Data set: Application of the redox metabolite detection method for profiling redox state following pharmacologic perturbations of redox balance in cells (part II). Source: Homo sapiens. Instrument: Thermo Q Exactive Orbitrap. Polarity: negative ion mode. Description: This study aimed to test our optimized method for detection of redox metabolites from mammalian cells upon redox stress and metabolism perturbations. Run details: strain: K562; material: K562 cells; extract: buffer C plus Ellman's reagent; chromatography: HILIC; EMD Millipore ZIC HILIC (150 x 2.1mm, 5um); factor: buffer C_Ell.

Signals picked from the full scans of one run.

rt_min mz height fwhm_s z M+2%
9.72 146.046 1.5e8 11 1 1
9.72 128.035 1.8e7 15 1 -
9.72 102.056 9.0e6 9 1 -
9.72 329.113 6.5e6 9 1 1
9.72 130.051 5.5e6 11 1 -
9.72 350.074 3.8e6 12 1 3
9.72 152.012 1.6e6 13 - -
9.72 114.020 1.4e6 13 - -
9.72 154.028 1.1e6 13 - -
9.76 174.041 1.1e8 13 1 1
9.87 686.125 2.4e6 13 1 11
9.90 304.061 4.2e7 13 1 4
9.90 153.997 3.4e7 15 1 5
9.90 132.030 2.7e7 11 1 1
9.90 251.024 1.7e6 13 2 -
9.92 503.055 9.5e7 13 1 7
9.94 171.007 1.2e7 11 1 -
9.94 135.030 5.4e6 21 - -
9.94 347.039 4.0e6 10 1 5
9.94 115.004 3.0e6 11 - -
10.01 426.023 3.6e6 16 1 24
10.04 487.101 1.9e6 10 1 3
10.08 78.959 6.2e6 6 - -
10.12 210.029 2.4e7 11 1 1
10.12 96.970 5.5e6 11 - -
10.12 421.065 5.0e6 7 1 2
10.12 192.018 2.5e6 11 - -
10.12 632.103 1.2e6 7 1 3
10.12 88.040 1.1e6 13 - -
10.15 112.052 1.1e6 17 1 -
10.17 606.076 4.4e7 13 1 5
10.17 302.534 4.8e6 14 2 -
10.19 277.944 1.4e7 13 1 9
10.19 117.019 6.2e6 11 1 -
10.19 613.143 3.6e6 13 1 7
10.21 273.038 1.7e6 14 1 -
10.22 94.981 1.4e6 6 - -
10.26 361.019 2.1e6 10 1 2
10.26 128.035 2.1e6 22 - -
10.26 168.991 1.3e6 11 - -
